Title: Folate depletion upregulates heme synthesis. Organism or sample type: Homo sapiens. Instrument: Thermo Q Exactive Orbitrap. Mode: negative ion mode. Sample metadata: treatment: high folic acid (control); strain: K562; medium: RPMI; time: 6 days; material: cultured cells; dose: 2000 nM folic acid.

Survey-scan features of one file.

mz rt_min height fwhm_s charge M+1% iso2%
348.057 5.41 1.5e5 13 - - -
303.053 5.41 1.5e5 9 - - -
205.160 5.41 1.3e5 76 - - -
401.083 5.41 1.1e5 19 - - -
169.098 5.41 9.6e4 37 - - -
347.043 5.41 9.5e4 6 - - -
393.068 5.41 8.6e4 27 - - -
217.083 5.41 8.5e4 24 - - -
88.004 5.44 7.8e5 30 - - -
144.030 5.44 7.4e5 37 - - -
146.046 5.44 2.5e5 50 - - -
176.020 5.44 1.2e5 22 - - -
90.028 5.48 4.8e5 37 - - -
134.046 5.48 1.8e5 54 - - -
156.036 5.48 1.5e5 11 - - -
399.068 5.48 1.3e5 44 1 24 -
157.062 5.48 1.1e5 15 - - -
419.094 5.48 1.0e5 28 - - -
201.017 5.52 2.1e5 9 - - -
156.023 5.52 1.6e5 9 - - -
374.045 5.52 1.2e5 18 - - -
130.081 5.52 9.7e4 17 - - -
419.058 5.52 8.9e4 12 - - -
196.998 5.52 8.5e4 65 - - -
101.024 5.55 7.3e5 32 - - -
200.012 5.55 4.9e5 35 - - -
198.041 5.55 3.5e5 63 - - -
222.002 5.55 2.8e5 37 - - -
141.031 5.55 2.2e5 19 - - -
412.052 5.55 1.1e5 41 - - -
401.020 5.55 8.7e4 26 - - -
169.062 5.55 8.5e4 71 - - -
232.046 5.59 3.3e5 16 - - -
80.014 5.59 2.5e5 37 - - -
96.993 5.59 2.5e5 39 - - -
173.057 5.59 2.0e5 15 - - -
563.089 5.59 1.8e5 50 - - -
91.029 5.59 1.2e5 35 - - -
433.074 5.61 8.1e5 16 - - -
317.051 5.61 9.1e4 53 - - -
200.028 5.62 3.8e5 39 - - -
139.999 5.62 2.8e5 45 - - -
100.040 5.62 2.3e5 41 - - -
200.033 5.62 2.2e5 22 - - -
129.092 5.62 1.3e5 121 - - -
158.034 5.66 2.3e5 39 - - -
104.035 5.66 1.7e5 15 - - -
434.077 5.66 1.4e5 17 1 25 -
189.976 5.66 1.3e5 41 - - -
157.027 5.66 1.3e5 32 - - -
97.017 5.66 1.1e5 22 - - -
168.997 5.66 9.2e4 32 - - -
439.003 5.66 8.8e4 24 - - -
184.061 5.70 9.4e4 19 - - -
199.944 5.73 1.3e5 22 - - -
186.045 5.77 3.8e5 26 - - -
385.041 5.77 3.0e5 4 - - -
200.007 5.77 2.1e5 19 - - -
646.040 5.77 1.7e5 22 - - -
391.063 5.81 1.6e5 27 - - -
130.082 5.81 1.4e5 9 - - -
190.036 5.81 1.2e5 17 - - -
185.009 5.84 8.9e5 9 - - -
161.981 5.84 4.0e5 43 - - -
385.041 5.84 3.9e5 4 - - -
245.030 5.84 2.8e5 4 - - -
111.020 5.84 2.5e5 33 - - -
275.088 5.84 1.6e5 30 - - -
130.091 5.84 1.5e5 15 - - -
389.084 5.84 1.2e5 19 1 25 -
299.945 5.84 1.0e5 14 - - -
123.009 5.84 9.3e4 22 - - -
137.104 5.88 6.9e5 17 - - -
199.025 5.88 5.5e5 26 - - -
171.041 5.88 2.0e5 17 - - -
476.116 5.88 1.4e5 24 - - -
362.037 5.88 1.1e5 19 - - -
385.041 5.91 5.8e5 4 1 21 -
161.009 5.91 5.7e5 41 - - -
228.015 5.91 1.9e5 34 - - -
315.036 5.91 1.2e5 14 - - -
221.012 5.91 1.1e5 6 - - -
186.004 5.91 1.0e5 59 - - -
267.073 5.91 9.7e4 16 - - -
434.058 6.08 1.8e5 21 1 21 -
430.074 6.09 2.2e5 12 1 18 -
373.985 6.09 1.4e5 18 1 18 -
218.067 6.13 1.1e5 17 - - -
276.072 6.17 5.7e5 16 1 12 3
229.046 6.17 3.1e5 15 - - -
378.068 6.17 1.8e5 14 1 19 -
172.958 6.17 1.8e5 46 - - -
258.025 6.17 1.8e5 29 - - -
284.997 6.19 3.3e5 20 1 8 -
402.115 6.19 9.4e4 10 1 19 -
214.119 6.20 1.9e5 17 - - -
225.064 6.20 1.5e5 20 - - -
201.088 6.24 5.2e5 15 1 7 -
300.072 6.24 1.7e5 25 - - -
199.036 6.24 1.2e5 41 - - -
265.056 6.26 9.3e4 36 - - -
345.083 6.28 1.9e5 20 1 16 -
260.077 6.29 8.6e4 29 - - -
212.056 6.31 1.2e5 43 - - -
343.067 6.31 9.9e4 20 - - -
193.035 6.38 4.3e5 41 - - -
223.036 6.38 2.9e5 26 - - -
268.094 6.38 1.3e5 23 - - -
146.966 6.42 3.9e5 15 - - -
215.067 6.42 2.6e5 13 1 10 -
157.062 6.46 8.5e4 15 - - -
217.083 6.49 1.4e5 11 - - -
299.088 6.49 1.2e5 8 1 12 -
327.083 6.49 1.0e5 9 1 15 -
141.017 6.49 9.8e4 20 - - -
283.057 6.51 6.6e5 10 1 13 -
231.062 6.53 2.2e5 9 - - -
364.089 6.53 1.6e5 13 1 15 -
307.067 6.53 1.2e5 30 - - -
368.062 6.55 9.6e4 11 - - -
327.016 6.57 7.3e5 10 1 8 -
327.020 6.57 6.0e5 10 - - -
597.121 6.57 3.4e5 6 1 27 -
327.010 6.57 3.1e5 8 - - -
150.017 6.57 2.6e5 6 - - -
539.162 6.57 2.0e5 6 - - -
313.068 6.57 2.0e5 10 - - -
226.036 6.57 1.9e5 10 - - -
372.058 6.57 1.7e5 8 - - -
268.022 6.57 1.7e5 8 - - -
326.881 6.57 1.5e5 5 - - -
221.066 6.57 1.4e5 5 - - -
127.040 6.57 1.3e5 30 - - -
391.052 6.57 1.2e5 10 - - -
291.060 6.57 1.2e5 6 - - -
327.004 6.57 1.1e5 6 - - -
677.064 6.57 1.0e5 5 - - -
322.078 6.57 1.0e5 10 - - -
339.047 6.57 9.5e4 10 - - -
285.061 6.57 8.6e4 8 - - -
349.018 6.58 2.1e5 8 - - -
331.078 6.60 8.0e5 7 1 12 -
164.056 6.60 6.8e5 11 - - -
111.020 6.60 6.3e5 9 - - -
154.015 6.60 4.9e5 11 - - -
173.009 6.60 4.5e5 24 - - -
155.009 6.60 4.5e5 11 - - -
250.057 6.60 4.3e5 10 - - -
293.051 6.60 4.0e5 11 1 19 11
351.057 6.60 3.9e5 9 - - -
335.062 6.60 3.4e5 9 1 22 -
195.041 6.60 3.4e5 6 - - -
385.042 6.60 3.2e5 9 - - -
413.036 6.60 3.0e5 10 - - -
334.078 6.60 2.8e5 9 - - -
187.072 6.60 2.8e5 9 - - -
241.083 6.60 2.7e5 10 - - -
357.046 6.60 2.7e5 9 1 9 -
81.760 6.60 2.7e5 11 - - -
295.009 6.60 2.1e5 9 - - -
223.046 6.60 1.8e5 6 - - -
295.067 6.60 1.8e5 11 - - -
139.015 6.60 1.7e5 6 - - -
171.030 6.60 1.7e5 9 - - -
130.014 6.60 1.3e5 9 - - -
231.051 6.60 1.3e5 5 - - -
211.072 6.60 1.2e5 6 - - -
245.041 6.60 1.2e5 6 - - -
259.056 6.60 1.2e5 5 - - -
301.068 6.60 1.2e5 10 - - -
303.083 6.60 1.1e5 10 - - -
389.072 6.60 1.0e5 12 - - -
259.093 6.60 1.0e5 6 - - -
386.062 6.60 1.0e5 11 - - -
326.052 6.60 9.4e4 8 - - -
181.062 6.60 9.4e4 6 - - -
369.057 6.60 9.2e4 6 - - -
270.075 6.60 8.5e4 11 - - -
303.035 6.62 2.5e5 19 - - -
232.046 6.62 1.6e5 10 - - -
203.020 6.64 8.8e5 17 - - -
239.020 6.64 7.2e5 8 - - -
169.025 6.64 6.1e5 13 - - -
125.036 6.64 5.4e5 11 - - -
260.041 6.64 4.7e5 11 - - -
116.035 6.64 4.4e5 13 - - -
267.014 6.64 4.4e5 9 - - -
126.020 6.64 3.6e5 15 - - -
144.030 6.64 3.0e5 6 - - -
256.046 6.64 2.7e5 18 - - -
356.062 6.64 2.2e5 12 - - -
332.062 6.64 2.2e5 14 - - -
286.057 6.64 1.8e5 13 - - -
304.067 6.64 1.8e5 9 - - -
218.031 6.64 1.8e5 9 - - -
382.126 6.64 1.6e5 5 - - -
302.052 6.64 1.6e5 28 - - -
239.059 6.64 1.5e5 5 - - -
264.072 6.64 1.4e5 8 - - -
479.092 6.64 1.4e5 6 - - -
257.041 6.64 1.4e5 5 - - -
234.062 6.64 1.4e5 6 - - -
251.077 6.64 1.2e5 6 - - -
327.103 6.64 1.1e5 9 - - -
249.061 6.64 1.1e5 10 - - -
344.063 6.64 1.1e5 9 - - -
537.049 6.64 1.0e5 6 - - -
240.062 6.64 9.9e4 4 - - -
402.068 6.64 9.1e4 10 - - -
282.038 6.64 9.0e4 6 - - -
341.062 6.64 8.8e4 6 - - -
380.047 6.64 8.5e4 6 - - -
250.020 6.66 5.7e5 11 - - -
272.041 6.66 2.7e5 15 - - -
313.020 6.66 2.4e5 10 - - -
186.955 6.67 7.4e5 11 - - -
199.025 6.67 6.2e5 13 - - -
154.992 6.67 5.8e5 11 - - -
187.010 6.67 5.6e5 9 - - -
271.046 6.67 4.2e5 10 - - -
155.004 6.67 4.1e5 13 - - -
186.994 6.67 4.1e5 11 - - -
347.062 6.67 3.7e5 52 1 21 -
340.067 6.67 3.6e5 11 - - -
146.009 6.67 2.9e5 9 - - -
96.993 6.67 2.6e5 15 - - -
274.056 6.67 2.5e5 12 - - -
305.051 6.67 2.4e5 5 - - -
413.013 6.67 2.3e5 10 - - -
85.029 6.67 2.2e5 30 - - -
460.073 6.67 2.1e5 11 - - -
101.024 6.67 2.1e5 22 - - -
152.035 6.67 1.8e5 17 - - -
563.090 6.67 1.7e5 10 - - -
246.062 6.67 1.5e5 11 - - -
154.946 6.67 1.4e5 9 - - -
349.041 6.67 1.4e5 17 - - -
342.083 6.67 1.3e5 14 - - -
318.047 6.67 1.2e5 6 - - -
268.046 6.67 1.2e5 13 - - -
262.057 6.67 1.2e5 10 - - -
398.113 6.67 1.2e5 11 - - -
357.057 6.67 1.2e5 9 - - -
335.080 6.67 1.1e5 9 - - -
273.025 6.67 9.3e4 11 - - -
388.992 6.67 9.2e4 9 - - -
378.067 6.67 9.1e4 10 - - -
383.043 6.67 9.0e4 6 - - -
273.073 6.67 8.5e4 11 - - -
343.030 6.69 6.5e5 6 - - -
184.025 6.71 8.7e5 13 - - -
125.991 6.71 8.6e5 13 - - -
142.998 6.71 8.0e5 13 - - -
309.036 6.71 7.4e5 9 1 20 3
128.011 6.71 5.6e5 13 - - -
342.047 6.71 5.4e5 15 - - -
136.988 6.71 4.8e5 9 - - -
373.054 6.71 4.7e5 6 - - -
151.999 6.71 4.3e5 13 - - -
145.014 6.71 4.2e5 22 - - -
370.042 6.71 4.1e5 7 1 6 -
177.012 6.71 3.6e5 15 - - -
202.036 6.71 3.4e5 13 - - -
271.007 6.71 2.8e5 7 - - -
299.041 6.71 2.7e5 11 - - -
71.014 6.71 2.7e5 24 - - -
131.035 6.71 2.7e5 24 - - -
152.983 6.71 2.5e5 13 - - -
245.030 6.71 2.3e5 7 - - -
258.025 6.71 1.9e5 12 - - -
200.056 6.71 1.6e5 19 - - -
396.031 6.71 1.5e5 9 - - -
294.179 6.71 1.4e5 6 - - -
275.958 6.71 1.4e5 6 - - -
461.020 6.71 1.3e5 6 - - -
288.072 6.71 1.2e5 9 - - -
421.062 6.71 1.2e5 6 - - -
334.041 6.71 1.1e5 6 - - -
227.202 6.71 1.1e5 52 - - -
276.036 6.71 1.1e5 9 - - -
337.077 6.71 1.0e5 6 - - -
299.052 6.71 1.0e5 6 - - -
289.065 6.71 9.4e4 6 - - -
404.084 6.71 9.3e4 9 - - -
309.009 6.71 9.2e4 6 - - -
419.021 6.71 9.0e4 6 - - -
253.046 6.74 7.5e5 9 1 16 -
75.009 6.74 7.2e5 9 - - -
265.002 6.74 7.1e5 8 1 19 -
247.046 6.74 6.5e5 15 - - -
103.004 6.74 3.8e5 19 - - -
180.975 6.74 3.1e5 15 - - -
321.046 6.74 3.0e5 7 - - -
175.025 6.74 3.0e5 15 - - -
345.046 6.74 2.9e5 8 - - -
607.053 6.74 2.7e5 12 1 27 4
187.043 6.74 2.6e5 9 - - -
88.004 6.74 2.5e5 15 - - -
170.009 6.74 2.0e5 17 - - -
346.041 6.74 2.0e5 12 - - -
229.083 6.74 1.9e5 10 - - -
360.057 6.74 1.9e5 12 - - -
283.264 6.74 1.8e5 6 - - -
230.030 6.74 1.3e5 7 - - -
257.030 6.74 1.3e5 20 - - -
399.057 6.74 1.3e5 11 - - -
243.061 6.74 1.2e5 13 - - -
329.099 6.74 1.1e5 16 - - -
259.075 6.74 1.0e5 9 - - -
392.084 6.74 1.0e5 6 - - -
306.046 6.74 9.6e4 4 - - -
270.061 6.74 8.5e4 6 - - -
102.020 6.78 2.0e5 13 - - -
247.009 6.78 1.9e5 11 - - -
237.061 6.78 1.7e5 14 - - -
259.130 6.78 1.4e5 11 - - -
113.024 6.78 1.3e5 41 - - -
230.067 6.78 1.2e5 13 - - -
123.902 6.78 1.1e5 43 - - -
343.078 6.80 2.0e5 16 1 20 -
228.051 6.82 3.1e5 15 - - -
240.015 6.82 2.6e5 13 - - -
141.007 6.82 2.1e5 11 - - -
317.051 6.82 2.0e5 13 - - -
173.026 6.82 1.8e5 9 - - -
96.977 6.82 1.2e5 89 - - -
317.062 6.82 1.1e5 10 - - -
145.051 6.82 1.1e5 13 - - -
199.036 6.82 9.6e4 13 - - -
120.012 6.82 9.4e4 13 - - -
171.041 6.85 3.4e5 17 - - -
193.035 6.85 2.5e5 17 - - -
248.973 6.85 1.8e5 49 - - -
291.053 6.85 1.0e5 12 - - -
288.036 6.85 9.7e4 17 - - -
328.031 6.85 9.7e4 8 - - -
161.045 6.85 9.5e4 15 - - -
271.026 6.87 5.6e5 11 1 10 -
242.031 6.87 1.8e5 15 - - -
245.011 6.87 1.7e5 9 - - -
307.048 6.87 9.3e4 9 - - -
76.012 6.89 7.8e5 11 - - -
129.019 6.89 6.7e5 19 - - -
72.993 6.89 3.5e5 13 - - -
91.022 6.89 3.5e5 48 - - -
77.013 6.89 2.9e5 11 - - -
157.025 6.89 2.6e5 13 - - -
153.019 6.89 2.5e5 13 - - -
75.011 6.89 2.1e5 9 - - -
255.062 6.89 1.8e5 11 - - -
113.036 6.89 1.5e5 11 - - -
270.030 6.89 1.3e5 12 - - -
204.051 6.89 1.1e5 13 - - -
271.057 6.89 1.1e5 12 - - -
73.029 6.89 1.0e5 39 - - -
74.991 6.89 9.6e4 9 - - -
88.040 6.89 9.0e4 13 - - -
162.041 6.92 4.2e5 13 - - -
320.062 6.92 3.1e5 38 - - -
147.030 6.92 2.6e5 20 - - -
234.025 6.92 2.2e5 11 - - -
75.011 6.92 2.0e5 9 - - -
192.033 6.92 1.5e5 22 - - -
223.046 6.92 1.2e5 15 - - -
179.010 6.92 1.1e5 13 - - -
112.004 6.92 1.0e5 17 - - -
178.983 6.92 9.4e4 11 - - -
256.959 6.92 8.7e4 11 - - -
315.036 6.96 8.0e5 20 1 15 -
184.036 6.96 6.8e5 11 - - -
218.047 6.96 2.3e5 9 - - -
373.089 6.96 2.0e5 14 1 15 -
213.052 6.96 1.9e5 26 - - -
189.040 6.96 1.9e5 32 - - -
206.018 6.96 1.5e5 13 - - -
101.061 6.96 1.3e5 84 - - -
209.020 6.96 1.1e5 11 - - -
329.051 6.96 9.9e4 15 - - -
285.025 6.96 9.7e4 19 - - -
117.019 6.96 9.2e4 41 - - -
230.002 6.96 8.8e4 21 - - -
263.041 6.98 7.1e5 32 1 10 -
212.020 7.00 8.6e5 24 1 11 -
182.964 7.00 7.7e5 104 - - -
382.042 7.00 4.4e5 22 - - -
134.046 7.00 3.9e5 15 - - -
417.068 7.00 3.9e5 15 1 16 2
122.085 7.00 3.8e5 13 - - -
117.075 7.00 3.7e5 13 - - -
270.073 7.00 3.5e5 15 1 10 -
96.009 7.00 2.7e5 30 - - -
168.030 7.00 2.4e5 26 - - -
363.057 7.00 1.6e5 26 - - -
241.046 7.00 1.5e5 12 - - -
170.046 7.00 1.2e5 24 - - -
255.051 7.00 1.0e5 33 - - -
74.025 7.00 8.8e4 17 - - -
313.020 7.03 2.8e5 19 - - -
221.067 7.03 2.0e5 16 - - -
329.062 7.03 1.4e5 36 - - -
